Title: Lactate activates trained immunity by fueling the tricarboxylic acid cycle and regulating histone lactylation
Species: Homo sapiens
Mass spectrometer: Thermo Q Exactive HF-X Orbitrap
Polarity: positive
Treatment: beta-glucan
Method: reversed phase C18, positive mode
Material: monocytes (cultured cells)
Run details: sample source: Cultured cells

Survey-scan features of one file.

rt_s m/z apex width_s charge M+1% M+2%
756 641.5486 2.7e4 6 1 49 -
756 533.4928 2.2e4 8 1 39 -
758 570.4571 5.4e4 36 1 28 -
758 606.5819 4.9e4 6 - - -
758 507.2572 4.4e4 6 1 30 14
758 588.5710 4.2e4 6 1 43 -
758 628.5631 3.1e4 6 1 41 -
758 527.4347 2.2e4 35 - - -
758 438.8004 2.0e4 3 2 56 -
758 644.4935 1.9e4 35 - - -
758 573.4850 1.6e4 11 - - -
758 513.4189 1.3e4 35 - - -
758 564.3583 1.1e4 20 - - -
758 409.2920 1.1e4 8 - - -
758 601.4714 1.0e4 27 - - -
758 520.3316 9.5e3 27 - - -
758 421.3518 9.2e3 23 - - -
758 485.2516 9.1e3 5 - - -
758 399.2593 4.8e4 6 - - -
758 447.7680 3.5e4 8 2 53 -
758 552.3451 3.4e4 7 1 37 -
758 398.7882 3.3e4 5 2 55 -
758 471.7787 3.2e4 6 2 47 -
758 421.7987 2.5e4 6 2 56 -
758 397.3067 1.5e4 4 2 57 -
758 400.7752 1.4e4 5 - - -
758 502.2636 1.4e4 3 - - -
758 631.0098 1.3e4 5 3 126 -
758 591.2217 1.0e4 10 - - -
758 473.3304 9.4e3 4 2 76 -
759 417.7960 7.5e4 6 2 62 -
759 494.7755 2.6e4 5 2 59 -
759 442.8038 1.2e4 5 - - -
759 544.2458 9.3e3 3 2 91 -
760 619.2930 8.0e4 12 - - -
760 414.2645 4.2e4 7 - - -
760 424.2676 3.8e4 7 - - -
760 519.4771 2.1e4 9 1 37 -
760 517.7397 2.1e4 4 - - -
760 538.5558 1.4e4 7 - - -
760 536.7580 1.3e4 4 - - -
760 516.2040 1.2e4 6 - - -
760 464.2388 9.4e3 5 - - -
761 406.7771 1.6e5 6 2 49 -
761 510.2520 1.4e5 5 - - -
761 391.7718 1.1e5 7 2 42 -
761 538.2099 9.4e4 8 - - -
761 417.7875 6.8e4 7 2 54 -
761 416.2518 6.0e4 5 - - -
761 447.2726 5.7e4 9 - - -
761 562.5553 3.9e4 6 1 37 -
761 575.2308 3.5e4 3 - - -
761 580.5661 3.5e4 7 1 48 -
761 410.7613 3.2e4 7 2 42 -
761 602.5475 3.1e4 4 1 49 -
761 439.7810 2.6e4 6 2 75 -
761 518.2391 2.5e4 8 - - -
761 412.7833 2.3e4 6 - - -
761 481.3195 2.0e4 6 2 56 -
761 505.7392 2.0e4 4 - - -
761 502.2545 1.9e4 3 - - -
761 479.2440 1.6e4 4 - - -
761 456.7509 1.5e4 3 - - -
761 483.8087 1.4e4 5 - - -
761 504.7840 1.4e4 3 - - -
761 392.2865 1.4e4 17 - - -
761 626.2253 9.9e3 8 - - -
761 578.4209 9.6e3 6 - - -
762 416.7797 1.3e5 6 2 46 -
762 498.2522 1.1e5 6 - - -
762 405.2956 1.1e5 6 2 59 -
762 458.2807 5.2e4 8 - - -
762 575.7301 5.2e4 6 2 67 -
762 404.7800 4.9e4 12 2 42 -
762 567.7431 3.8e4 5 2 62 -
762 555.7426 3.6e4 4 2 55 -
762 515.7722 3.5e4 5 2 42 -
762 504.2526 3.4e4 5 - - -
762 563.2303 3.2e4 8 - - -
762 492.3451 3.2e4 17 - - -
762 471.7562 2.7e4 5 - - -
762 427.7816 2.5e4 6 2 73 -
762 474.8336 2.3e4 4 - - -
762 494.7665 2.2e4 5 - - -
762 469.3194 2.1e4 6 2 58 -
762 423.7965 1.9e4 5 2 50 -
762 512.7482 1.7e4 6 2 55 -
762 640.7097 1.5e4 4 - - -
762 583.2179 1.2e4 5 - - -
762 471.8084 9.2e3 5 - - -
763 436.7776 1.5e5 14 2 43 -
763 424.7776 1.1e5 14 2 52 -
763 412.7773 1.1e5 8 1 44 -
763 439.2721 8.5e4 12 - - -
763 419.7852 5.3e4 6 2 54 -
763 501.2291 5.2e4 8 1 23 -
763 563.7297 4.6e4 6 2 62 -
763 414.7822 4.5e4 7 2 43 -
763 496.7641 4.4e4 5 2 66 -
763 415.2371 3.3e4 15 - - -
763 620.2957 3.0e4 12 - - -
763 490.8056 2.9e4 6 - - -
763 611.2496 2.9e4 8 - - -
763 549.2297 2.3e4 7 1 50 -
763 435.7689 2.3e4 13 - - -
763 479.7430 2.1e4 6 - - -
763 442.7953 1.8e4 5 - - -
763 587.5395 1.8e4 4 - - -
763 505.7807 1.6e4 5 - - -
763 443.2678 1.4e4 7 - - -
763 465.2473 1.3e4 5 - - -
763 571.2169 1.3e4 4 - - -
764 416.7510 8.4e4 9 2 58 -
764 504.7511 8.3e4 8 2 62 -
764 422.2942 8.0e4 9 1 26 12
764 523.7590 4.0e4 6 2 73 -
764 391.2442 3.8e4 5 - - -
764 444.7737 3.6e4 8 - - -
764 457.7590 2.5e4 5 - - -
764 528.3457 2.3e4 9 - - -
764 452.7371 2.1e4 6 2 60 -
764 619.6134 2.0e4 6 1 46 -
764 599.5016 1.9e4 9 - - -
764 455.2583 1.8e4 6 - - -
764 427.3271 1.5e4 9 - - -
764 633.3093 1.5e4 4 - - -
764 583.7164 1.5e4 4 - - -
764 519.2018 1.5e4 20 - - -
764 623.1586 1.4e4 6 - - -
764 577.2833 1.3e4 12 - - -
764 489.7459 1.3e4 6 - - -
764 461.2797 1.2e4 6 - - -
764 551.2450 1.2e4 6 - - -
764 557.7181 1.1e4 4 - - -
765 520.3769 1.2e5 13 1 30 -
765 413.2809 1.1e5 10 2 43 -
765 432.7741 7.2e4 9 - - -
765 424.7668 6.8e4 11 2 56 -
765 399.7590 6.5e4 10 2 44 -
765 396.7645 6.2e4 7 2 47 -
765 438.7747 5.8e4 14 - - -
765 506.5300 2.8e4 7 - - -
765 398.7619 2.8e4 13 - - -
765 502.7538 2.6e4 11 2 66 -
765 485.7427 2.2e4 11 - - -
765 510.8098 2.1e4 7 - - -
765 603.5360 2.0e4 13 - - -
765 571.7158 1.7e4 4 - - -
765 577.5192 1.5e4 7 - - -
766 623.5038 3.2e4 11 1 50 -
766 559.5087 3.1e4 8 - - -
766 418.7026 2.9e4 5 - - -
766 492.7401 2.7e4 7 - - -
766 450.7824 2.4e4 5 - - -
766 512.7370 2.2e4 8 2 69 -
766 449.2800 1.9e4 5 - - -
766 481.8908 1.5e4 16 - - -
767 565.5674 1.7e5 7 1 38 -
767 400.2689 1.2e5 9 - - -
767 399.7693 1.0e5 11 - - -
767 414.7640 1.0e5 12 2 51 -
767 465.7453 9.9e4 8 2 58 -
767 598.5416 8.1e4 6 1 37 -
767 422.7689 7.1e4 7 2 44 -
767 587.5499 6.8e4 7 - - -
767 639.1320 6.4e4 8 1 32 -
767 506.7378 5.9e4 8 2 61 -
767 393.8114 5.4e4 8 - - -
767 511.7496 4.6e4 12 2 62 -
767 517.2021 4.6e4 11 1 33 -
767 542.7029 4.5e4 7 2 88 -
767 410.8254 4.5e4 11 - - -
767 642.7374 4.3e4 6 - - -
767 603.4971 4.2e4 7 1 42 -
767 425.8268 4.2e4 7 - - -
767 545.4940 3.5e4 7 - - -
767 505.7477 3.5e4 7 2 55 -
767 451.7727 3.3e4 8 2 42 -
767 518.7381 3.2e4 10 2 72 -
767 449.9007 3.1e4 10 - - -
767 411.8477 3.1e4 7 - - -
767 512.1624 3.1e4 8 - - -
767 425.8005 3.0e4 7 - - -
767 554.7029 2.9e4 7 - - -
767 411.8219 2.7e4 11 - - -
767 467.9117 2.5e4 11 - - -
767 407.7907 2.5e4 6 - - -
767 436.2713 2.4e4 14 - - -
767 563.5040 2.4e4 8 - - -
767 473.2339 2.2e4 7 - - -
767 409.9058 2.2e4 7 - - -
767 506.7779 2.2e4 8 - - -
767 608.5617 2.2e4 7 - - -
767 531.7215 2.1e4 5 - - -
767 537.2126 2.0e4 11 - - -
767 467.8749 1.8e4 20 - - -
767 472.7348 1.7e4 9 - - -
767 527.8264 1.7e4 7 - - -
767 478.7831 1.5e4 5 - - -
767 609.4854 1.4e4 8 - - -
767 628.2261 1.3e4 9 - - -
767 504.7390 1.3e4 8 - - -
769 642.7161 1.7e5 6 - - -
769 392.8140 1.6e5 7 - - -
769 471.7964 1.5e5 7 - - -
769 452.7803 1.5e5 6 2 52 -
769 412.8918 1.4e5 7 - - -
769 498.8016 1.3e5 7 - - -
769 485.8121 1.3e5 6 - - -
769 450.7436 1.2e5 6 - - -
769 466.7420 1.1e5 7 2 53 -
769 412.8190 1.1e5 7 - - -
769 626.7430 9.4e4 6 - - -
769 468.7544 9.3e4 5 - - -
769 640.7216 9.1e4 5 - - -
769 482.7700 8.9e4 5 - - -
769 510.7654 8.7e4 6 - - -
769 495.7419 8.6e4 5 - - -
769 473.7320 8.4e4 8 2 56 -
769 526.7602 8.1e4 7 - - -
769 584.1976 8.0e4 6 - - -
769 490.3664 7.9e4 8 1 33 -
769 508.7716 7.7e4 6 - - -
769 489.8072 7.6e4 9 - - -
769 503.8230 7.3e4 7 - - -
769 512.7807 7.3e4 6 - - -
769 435.3136 7.3e4 7 2 52 -
769 431.2097 7.1e4 10 1 31 -
769 447.2820 6.9e4 6 - - -
769 436.7281 6.9e4 6 - - -
769 628.7582 6.8e4 6 - - -
769 496.7502 6.6e4 8 - - -
769 467.7454 6.4e4 7 - - -
769 402.7641 6.2e4 7 2 50 -
769 464.3506 6.0e4 8 - - -
769 527.8044 5.9e4 5 3 108 -
769 448.7491 5.7e4 5 - - -
769 500.1402 5.5e4 5 - - -
769 480.7763 5.2e4 6 - - -
769 512.7659 5.2e4 6 - - -
769 510.7867 5.1e4 10 - - -
769 496.8069 4.6e4 7 1 52 -
769 509.6972 4.5e4 6 - - -
769 628.5644 4.4e4 7 - - -
769 424.8031 4.4e4 9 - - -
769 466.7592 4.3e4 6 - - -
769 394.2617 4.2e4 11 - - -
769 406.7922 4.2e4 6 - - -
769 414.8194 4.1e4 9 - - -
769 459.2410 4.1e4 10 1 25 -
769 481.7624 3.8e4 6 - - -
769 512.8027 3.7e4 6 - - -
769 624.7492 3.5e4 7 - - -
769 439.8058 3.3e4 7 - - -
769 498.7407 3.2e4 9 2 54 -
769 570.2191 3.2e4 6 - - -
769 624.5568 3.1e4 6 - - -
769 604.5295 3.1e4 10 - - -
769 498.7876 3.1e4 6 - - -
769 453.8958 3.1e4 11 - - -
769 470.8124 3.1e4 7 - - -
769 568.2248 3.0e4 8 - - -
769 469.8010 3.0e4 7 - - -
769 410.7511 2.8e4 7 - - -
769 534.3933 2.8e4 6 - - -
769 479.7689 2.7e4 7 - - -
769 463.7259 2.7e4 6 - - -
769 410.8966 2.6e4 6 - - -
769 639.7249 2.6e4 6 - - -
769 404.3008 2.6e4 10 - - -
769 602.5142 2.6e4 6 - - -
769 638.7287 2.5e4 7 - - -
769 524.7659 2.2e4 8 - - -
769 432.3324 2.0e4 8 - - -
769 439.8797 1.9e4 18 - - -
769 391.9737 1.8e4 6 - - -
769 583.2001 1.7e4 6 - - -
769 589.5199 1.6e4 10 - - -
769 626.7640 1.5e4 7 - - -
769 487.8113 1.4e4 7 - - -
769 532.3770 1.4e4 10 - - -
769 443.9102 1.4e4 9 - - -
769 610.5777 1.4e4 7 - - -
769 447.7523 1.4e4 6 - - -
769 413.1985 1.2e4 11 - - -
769 405.8742 1.2e4 10 - - -
771 439.9162 3.5e4 7 - - -
771 414.8922 2.6e4 6 - - -
771 418.1714 2.6e4 7 - - -
771 453.9322 2.6e4 8 - - -
771 517.7305 2.4e4 7 - - -
771 648.5557 2.4e4 12 - - -
771 569.2183 2.4e4 11 - - -
771 486.7401 2.3e4 6 - - -
772 418.7490 1.4e5 5 2 50 -
772 406.7486 1.2e5 9 2 48 -
772 415.7436 1.0e5 5 2 54 -
772 411.7410 1.0e5 5 2 50 -
772 464.3145 9.8e4 6 1 24 -
772 422.7625 9.7e4 5 2 52 -
772 549.2511 8.9e4 13 1 24 -
772 409.7253 8.6e4 5 2 56 -
772 401.7278 7.7e4 5 - - -
772 502.3306 7.1e4 5 - - -
772 442.7490 7.0e4 5 2 55 -
772 504.3465 6.8e4 7 - - -
772 415.7546 6.7e4 5 - - -
772 422.7336 6.1e4 5 - - -
772 414.7357 4.6e4 5 - - -
772 565.2028 4.4e4 11 - - -
772 627.2232 4.3e4 12 - - -
772 493.2938 4.3e4 5 - - -
772 394.7490 4.1e4 7 - - -
772 581.3098 4.1e4 8 - - -
772 403.7431 3.9e4 9 - - -
772 627.5363 3.7e4 8 1 41 -
772 444.2639 3.1e4 16 - - -
772 509.7432 3.0e4 13 - - -
772 424.7423 3.0e4 3 - - -
772 637.2666 2.8e4 13 - - -
772 444.5129 2.7e4 3 - - -
772 403.7540 2.6e4 13 - - -
772 511.3046 2.6e4 3 - - -
772 550.3312 2.5e4 9 - - -
772 471.1600 2.0e4 11 - - -
772 605.3127 1.1e4 4 - - -
773 480.3091 1.1e5 4 - - -
773 495.1602 9.9e4 3 - - -
773 524.3724 9.8e4 4 - - -
773 496.3407 8.9e4 5 1 28 -
773 519.1605 8.4e4 4 - - -
773 568.3404 7.6e4 5 1 33 -
773 624.2024 7.4e4 3 1 35 -
773 537.1711 5.3e4 4 - - -
773 438.2982 5.0e4 4 - - -
773 580.2127 3.8e4 3 - - -
773 563.2076 3.8e4 3 - - -
773 580.2338 3.2e4 3 - - -
773 466.3298 2.6e4 3 - - -
773 462.2986 2.4e4 3 - - -
773 536.2446 2.3e4 3 - - -
773 538.1999 2.2e4 9 - - -
773 544.3409 2.2e4 4 - - -
773 555.2937 2.1e4 3 - - -
773 634.9095 1.8e4 5 - - -
773 503.1876 1.4e4 3 - - -
773 600.2035 1.3e4 3 - - -
773 521.1989 1.2e4 4 - - -
774 502.2935 8.4e4 4 - - -
774 621.3035 8.0e4 4 - - -
774 549.9724 7.8e4 6 - - -
774 399.8397 1.3e4 3 - - -
774 422.8402 1.3e4 5 - - -
774 405.5649 1.2e4 2 - - -
774 430.8219 1.2e4 2 - - -
775 408.8242 2.4e4 7 1 22 -
775 395.8890 2.1e4 3 - - -
775 392.8291 1.3e4 4 - - -
775 440.8507 1.1e4 4 1 25 -
775 420.7875 1.0e4 3 - - -
776 426.8347 2.6e4 12 1 19 -
776 423.8475 2.3e4 5 1 14 -
776 422.8032 1.5e4 7 - - -
776 409.8683 1.3e4 4 1 16 -
776 592.9405 4.0e4 11 1 17 -
776 406.8084 1.0e4 4 - - -
776 453.7845 1.4e4 10 - - -
776 453.8589 1.3e4 19 - - -
777 447.5041 1.3e4 10 1 31 -
778 489.8061 4.5e4 10 1 12 -
778 503.8219 2.6e4 9 - - -
778 512.9743 1.7e4 14 - - -
779 426.7975 6.7e4 13 - - -
779 420.0411 8.4e4 18 2 52 -
779 447.0006 1.7e4 12 - - -
779 460.2726 9.4e3 6 2 51 -
780 488.8220 1.2e4 8 - - -
781 485.8222 1.5e4 14 - - -
782 513.8172 1.5e5 13 1 11 4
782 511.8219 3.3e4 12 1 12 -
782 440.1041 1.3e4 21 1 17 -
783 531.8279 7.8e4 14 1 13 4
783 529.8325 1.4e4 15 - - -
783 571.8537 1.1e4 29 1 16 -
784 439.1007 6.1e4 28 - - -
784 527.8441 1.2e4 27 - - -
787 573.8490 5.9e4 29 1 15 -
